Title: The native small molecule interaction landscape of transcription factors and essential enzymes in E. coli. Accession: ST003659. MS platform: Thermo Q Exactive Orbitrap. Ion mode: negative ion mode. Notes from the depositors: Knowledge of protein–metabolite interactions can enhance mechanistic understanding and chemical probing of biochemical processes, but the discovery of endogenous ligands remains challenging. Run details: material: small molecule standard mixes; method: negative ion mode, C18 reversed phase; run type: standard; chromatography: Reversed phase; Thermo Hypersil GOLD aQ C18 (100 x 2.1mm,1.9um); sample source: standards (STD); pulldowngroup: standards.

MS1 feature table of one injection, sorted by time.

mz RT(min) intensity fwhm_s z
274.977 0.34 2.4e4 4 -
274.940 0.34 2.0e4 5 -
256.930 0.34 1.1e4 9 -
278.949 0.36 3.7e4 9 -
152.917 0.36 2.8e4 7 -
166.927 0.36 2.1e4 4 -
184.902 0.36 2.0e4 4 -
218.974 0.37 1.1e5 4 -
214.909 0.37 8.0e4 4 -
210.900 0.37 7.8e4 5 -
186.914 0.37 7.7e4 5 -
240.892 0.37 5.7e4 4 -
222.918 0.37 5.1e4 4 -
168.903 0.37 4.0e4 5 -
156.895 0.37 3.6e4 4 -
188.911 0.37 3.2e4 4 -
216.906 0.37 3.1e4 3 -
246.881 0.37 2.9e4 4 -
270.868 0.37 2.6e4 4 -
152.011 0.37 2.2e4 4 -
200.929 0.37 2.1e4 3 -
329.019 0.37 2.1e4 4 -
310.909 0.37 2.0e4 3 -
170.901 0.37 1.5e4 6 -
250.913 0.39 9.3e4 5 -
268.887 0.39 7.6e4 4 -
287.986 0.39 6.5e4 5 -
296.882 0.39 5.9e4 4 -
396.847 0.39 5.7e4 7 -
188.002 0.39 5.2e4 5 -
180.912 0.39 5.1e4 8 -
184.976 0.39 4.9e4 4 -
278.985 0.39 4.9e4 7 -
252.910 0.39 4.8e4 5 -
428.820 0.39 4.8e4 4 -
192.033 0.39 3.4e4 4 -
188.985 0.39 3.3e4 3 -
280.905 0.39 2.9e4 5 -
226.918 0.39 2.6e4 3 -
282.876 0.39 2.4e4 4 -
227.964 0.41 1.1e5 4 -
282.977 0.41 1.0e5 8 -
236.971 0.41 1.0e5 7 -
360.940 0.41 8.5e4 5 -
278.907 0.41 6.6e4 9 -
310.871 0.41 5.5e4 7 -
302.935 0.41 4.8e4 11 -
212.989 0.41 4.6e4 5 -
332.945 0.41 4.4e4 6 -
173.003 0.41 4.2e4 4 -
241.980 0.41 3.1e4 5 -
215.004 0.41 2.5e4 4 -
220.994 0.41 2.4e4 5 -
239.982 0.43 1.1e5 5 -
552.829 0.43 9.7e4 19 1
357.923 0.43 7.4e4 5 -
314.952 0.43 6.0e4 8 -
342.947 0.43 5.5e4 6 -
508.820 0.43 4.6e4 24 -
460.888 0.43 4.5e4 8 -
386.869 0.43 4.3e4 28 -
508.856 0.43 4.3e4 24 -
618.788 0.43 3.7e4 10 -
488.883 0.43 3.6e4 4 -
532.874 0.43 3.3e4 14 -
263.911 0.43 3.0e4 4 -
444.910 0.43 2.8e4 4 -
210.949 0.43 2.7e4 4 -
376.878 0.43 2.4e4 28 -
218.982 0.43 2.4e4 4 -
200.971 0.44 1.2e5 9 -
568.806 0.44 1.1e5 10 -
470.820 0.44 1.1e5 7 -
522.801 0.44 1.1e5 23 -
342.983 0.44 1.1e5 8 -
664.777 0.44 1.0e5 6 -
213.025 0.44 1.0e5 15 -
178.977 0.44 9.7e4 7 -
632.822 0.44 9.3e4 6 1
536.834 0.44 9.1e4 12 -
590.793 0.44 9.0e4 6 1
520.857 0.44 8.4e4 14 -
314.989 0.44 8.2e4 15 -
548.852 0.44 8.2e4 5 -
410.869 0.44 7.8e4 25 -
360.889 0.44 7.7e4 6 -
502.863 0.44 7.5e4 16 -
472.853 0.44 7.3e4 25 1
488.918 0.44 7.1e4 8 -
460.924 0.44 7.0e4 11 -
384.854 0.44 6.7e4 26 -
474.868 0.44 6.2e4 24 -
516.825 0.44 6.0e4 11 -
394.892 0.44 5.9e4 22 -
306.937 0.44 5.9e4 9 -
291.906 0.44 5.8e4 16 -
161.947 0.44 5.3e4 16 -
442.841 0.44 5.3e4 7 -
422.886 0.44 5.2e4 9 -
264.934 0.44 5.2e4 24 -
510.835 0.44 5.1e4 13 -
490.829 0.44 5.0e4 25 -
292.929 0.44 4.9e4 8 -
472.941 0.44 4.9e4 8 -
608.789 0.44 4.8e4 23 -
622.748 0.44 4.8e4 22 -
526.829 0.44 4.7e4 16 -
540.811 0.44 4.6e4 8 -
242.943 0.44 4.4e4 9 -
417.834 0.44 4.3e4 22 -
652.757 0.44 4.3e4 8 -
285.888 0.44 4.3e4 28 -
206.972 0.44 4.3e4 4 -
522.852 0.44 4.2e4 11 -
326.892 0.44 4.2e4 10 -
492.844 0.44 4.1e4 26 -
432.892 0.44 4.1e4 5 -
610.783 0.44 4.1e4 8 -
461.851 0.44 4.0e4 10 -
574.816 0.44 4.0e4 20 -
452.865 0.44 3.8e4 25 -
500.848 0.44 3.6e4 24 -
409.845 0.44 3.6e4 16 -
334.882 0.44 3.6e4 23 -
296.943 0.44 3.5e4 5 -
584.801 0.44 3.2e4 19 -
456.872 0.44 3.1e4 4 -
169.437 0.44 3.0e4 10 -
638.778 0.44 3.0e4 12 -
372.901 0.44 2.8e4 4 -
392.852 0.44 2.5e4 6 -
476.917 0.44 1.9e4 7 -
292.913 0.46 1.2e5 28 -
290.019 0.46 7.3e4 4 -
419.977 0.46 7.2e4 5 -
302.952 0.46 6.4e4 7 -
448.887 0.46 6.1e4 4 -
524.833 0.46 6.1e4 6 -
274.903 0.46 6.1e4 6 -
412.934 0.46 5.7e4 9 -
395.955 0.46 5.4e4 6 -
444.946 0.46 4.6e4 13 -
494.806 0.46 4.4e4 26 -
480.825 0.46 4.4e4 29 -
494.857 0.46 3.9e4 22 -
367.961 0.46 3.5e4 21 -
432.909 0.46 3.3e4 8 -
468.876 0.46 2.8e4 17 -
576.810 0.46 2.6e4 8 -
464.847 0.46 2.6e4 27 -
486.882 0.46 2.0e4 6 -
403.960 0.48 1.1e5 3 -
373.971 0.48 1.1e5 5 -
210.022 0.48 1.0e5 6 -
449.966 0.48 9.3e4 4 -
338.118 0.48 6.9e4 6 -
164.016 0.48 4.8e4 4 -
172.993 0.48 3.2e4 9 -
433.114 0.49 1.2e5 4 -
522.920 0.49 9.5e4 5 -
229.998 0.49 8.3e4 5 -
206.045 0.49 8.2e4 4 -
345.976 0.49 8.0e4 4 -
494.925 0.49 7.5e4 4 -
376.986 0.49 7.3e4 5 -
187.987 0.49 7.2e4 4 -
408.120 0.49 6.9e4 8 -
216.018 0.49 6.2e4 4 -
357.992 0.49 5.2e4 5 -
306.909 0.49 4.7e4 5 -
542.875 0.49 4.7e4 4 -
377.948 0.49 4.1e4 4 -
538.830 0.49 3.8e4 9 -
356.875 0.49 2.6e4 8 -
505.941 0.51 9.5e4 4 -
347.989 0.51 9.2e4 7 -
322.941 0.51 9.2e4 33 -
290.001 0.51 8.5e4 4 -
567.923 0.51 5.4e4 3 -
373.953 0.51 5.4e4 4 -
477.948 0.51 4.8e4 6 -
379.925 0.51 4.6e4 8 -
507.825 0.51 3.2e4 21 -
536.852 0.51 2.5e4 20 -
293.914 0.51 2.4e4 26 -
419.959 0.53 8.5e4 4 -
604.828 0.53 7.3e4 17 1
592.811 0.53 4.7e4 22 -
556.805 0.53 4.6e4 25 -
228.018 0.53 4.4e4 4 -
504.880 0.53 3.8e4 12 -
540.829 0.53 3.0e4 23 -
637.784 0.53 2.1e4 7 -
287.054 0.54 6.1e4 4 -
400.840 0.54 4.4e4 17 -
370.891 0.54 3.2e4 28 -
458.873 0.54 2.8e4 23 -
501.994 0.56 1.0e5 4 -
523.962 0.56 8.8e4 4 -
539.941 0.56 5.5e4 5 -
653.921 0.56 5.0e4 4 -
557.951 0.56 4.7e4 4 -
715.904 0.56 4.6e4 5 -
263.911 0.56 3.3e4 19 -
227.201 0.56 3.1e4 50 -
408.892 0.56 2.7e4 19 -
594.806 0.56 1.8e4 16 -
428.978 0.58 1.1e5 4 -
502.978 0.58 1.0e5 4 -
357.043 0.58 7.9e4 5 -
298.036 0.58 6.8e4 4 -
335.972 0.58 4.0e4 8 -
335.077 0.58 3.0e4 9 -
379.886 0.58 2.9e4 25 -
430.879 0.58 2.1e4 15 -
504.862 0.58 1.9e4 16 -
266.090 0.58 1.9e4 5 -
246.962 0.60 1.1e5 29 -
538.795 0.60 5.5e4 26 -
264.919 0.60 3.2e4 24 -
546.820 0.60 2.2e4 18 -
265.007 0.61 8.8e4 4 -
224.994 0.61 8.4e4 3 -
310.036 0.61 5.5e4 5 -
439.994 0.61 5.5e4 5 -
294.058 0.61 4.0e4 5 -
278.986 0.61 3.4e4 10 -
600.780 0.61 2.3e4 16 -
448.887 0.61 2.1e4 5 -
174.894 0.61 2.0e4 17 -
428.877 0.61 1.7e4 6 -
336.906 0.63 1.1e5 25 -
294.946 0.63 9.5e4 35 1
366.881 0.63 9.0e4 29 -
522.818 0.63 6.5e4 25 -
216.968 0.63 5.2e4 31 -
411.999 0.63 4.5e4 4 -
408.839 0.63 4.1e4 24 -
562.799 0.63 3.9e4 25 -
462.851 0.63 3.6e4 26 -
570.769 0.63 3.0e4 20 -
450.834 0.63 3.0e4 19 -
236.939 0.63 2.4e4 30 -
389.885 0.63 2.3e4 19 -
213.186 0.63 2.0e4 8 -
185.154 0.63 1.9e4 9 -
284.909 0.63 1.9e4 9 -
478.829 0.65 5.5e4 27 -
396.873 0.65 5.3e4 32 -
312.921 0.65 4.6e4 30 -
491.848 0.65 2.8e4 15 -
576.833 0.65 2.4e4 16 -
214.948 0.65 2.3e4 19 -
510.853 0.65 2.1e4 5 -
608.767 0.65 2.1e4 15 -
426.863 0.65 2.0e4 14 -
300.902 0.65 1.7e4 17 -
365.902 0.65 1.6e4 10 -
492.791 0.67 9.1e4 21 -
374.851 0.67 8.8e4 21 -
412.850 0.67 4.1e4 25 -
366.897 0.67 3.7e4 29 -
382.875 0.67 3.3e4 26 -
390.882 0.67 2.7e4 18 -
572.782 0.67 2.5e4 25 -
403.837 0.67 2.3e4 10 -
446.857 0.67 2.2e4 8 -
473.854 0.67 2.1e4 12 -
408.857 0.67 1.9e4 17 -
460.836 0.68 8.0e4 21 1
252.917 0.68 7.3e4 23 -
454.844 0.68 5.3e4 28 -
578.776 0.68 5.3e4 26 -
352.883 0.68 5.0e4 27 -
335.862 0.68 3.5e4 20 -
338.903 0.68 3.2e4 21 -
411.855 0.68 2.9e4 26 -
459.819 0.68 2.7e4 18 -
348.871 0.68 2.5e4 21 -
392.842 0.68 2.5e4 20 -
458.821 0.68 2.3e4 20 -
444.824 0.68 2.1e4 25 -
379.900 0.68 2.1e4 20 -
514.777 0.68 2.1e4 15 -
442.826 0.70 1.1e5 25 -
562.030 0.70 6.1e4 8 -
347.928 0.70 4.2e4 27 -
464.796 0.70 4.0e4 20 -
522.018 0.70 3.6e4 7 -
489.832 0.70 3.0e4 17 -
319.876 0.70 2.8e4 18 -
526.795 0.70 2.8e4 13 -
534.035 0.70 2.8e4 6 -
342.896 0.70 2.6e4 27 -
277.899 0.70 2.6e4 28 -
534.803 0.70 2.3e4 13 -
566.759 0.70 2.2e4 19 -
367.882 0.70 2.0e4 19 -
434.857 0.70 1.8e4 18 -
445.821 0.70 1.8e4 10 -
238.003 0.70 1.8e4 5 -
446.819 0.70 1.7e4 4 -
404.077 0.70 1.6e4 4 -
432.072 0.72 1.2e5 8 1
404.993 0.72 1.2e5 5 -
333.058 0.72 1.0e5 4 -
417.010 0.72 1.0e5 4 -
350.887 0.72 9.8e4 26 -
420.055 0.72 8.6e4 8 -
287.052 0.72 8.2e4 4 -
348.924 0.72 8.1e4 27 -
376.998 0.72 6.8e4 5 -
550.013 0.72 6.0e4 7 -
389.016 0.72 5.2e4 4 -
289.051 0.72 4.3e4 4 -
353.011 0.72 4.2e4 4 -
349.003 0.72 4.1e4 4 -
562.945 0.72 3.8e4 4 -
546.968 0.72 3.6e4 4 -
158.060 0.72 3.6e4 4 -
381.007 0.72 3.0e4 4 -
594.752 0.72 2.8e4 11 -
199.006 0.72 2.4e4 39 -
440.810 0.72 2.4e4 14 -
496.802 0.72 2.3e4 11 -
172.040 0.72 2.3e4 5 -
456.841 0.72 2.2e4 20 -
474.798 0.72 2.0e4 16 -
402.044 0.72 1.9e4 6 -
315.872 0.72 1.9e4 9 -
354.880 0.72 1.8e4 18 -
395.956 0.72 1.8e4 5 -
418.842 0.72 1.7e4 10 -
366.065 0.74 7.6e4 13 1
510.800 0.74 4.6e4 27 -
550.781 0.74 4.2e4 20 -
478.811 0.74 3.7e4 17 -
526.778 0.74 3.6e4 20 -
477.814 0.74 2.8e4 17 -
406.863 0.74 2.7e4 17 -
452.830 0.74 2.5e4 16 -
332.894 0.74 2.5e4 17 -
344.911 0.74 2.5e4 20 -
333.026 0.74 2.4e4 5 -
450.816 0.74 2.4e4 18 -
654.720 0.74 2.2e4 14 -
564.796 0.74 2.0e4 16 -
524.762 0.74 2.0e4 12 -
494.789 0.74 1.9e4 19 -
350.868 0.74 1.8e4 11 -
385.836 0.74 1.7e4 13 -
426.848 0.75 6.9e4 31 -
215.952 0.75 5.7e4 12 -
378.899 0.75 5.1e4 29 -
320.929 0.75 4.4e4 22 -
311.925 0.75 3.6e4 32 -
538.764 0.75 2.8e4 19 -
542.773 0.75 2.5e4 18 -
482.806 0.75 2.5e4 16 -
380.896 0.75 2.3e4 24 -
444.857 0.75 2.3e4 20 -
323.869 0.75 2.2e4 5 -
455.843 0.75 1.9e4 11 -
558.750 0.75 1.9e4 15 -
217.949 0.75 1.9e4 11 -
263.902 0.75 1.8e4 20 -
454.811 0.75 1.8e4 22 -
404.834 0.75 1.7e4 9 -
368.878 0.77 4.8e4 33 -
294.910 0.77 3.0e4 35 -
580.773 0.77 2.9e4 18 -
626.725 0.77 2.4e4 14 -
414.847 0.77 2.2e4 16 -
456.787 0.77 2.2e4 25 -
552.778 0.77 2.1e4 16 -
484.802 0.77 2.0e4 15 -
327.873 0.77 2.0e4 11 -
379.094 0.77 1.7e4 5 -
536.801 0.77 1.7e4 5 -
448.853 0.77 1.5e4 4 -
305.878 0.77 1.5e4 12 -
416.864 0.79 3.7e4 29 -
428.846 0.79 3.0e4 27 -
358.874 0.79 2.6e4 25 -
522.785 0.79 2.4e4 20 -
303.051 0.79 1.8e4 12 -
524.782 0.79 1.6e4 22 -
502.760 0.79 1.6e4 22 -
494.908 0.79 1.3e4 14 -
448.818 0.81 4.5e4 23 -
282.892 0.81 2.5e4 18 -
530.755 0.81 2.1e4 15 -
510.768 0.81 1.6e4 22 -
460.819 0.81 1.6e4 15 -
414.831 0.83 7.0e4 28 -
206.045 0.83 6.2e4 11 -
246.908 0.83 4.6e4 44 -
350.904 0.83 3.4e4 26 -
370.858 0.83 3.4e4 30 -
436.800 0.83 2.9e4 17 -
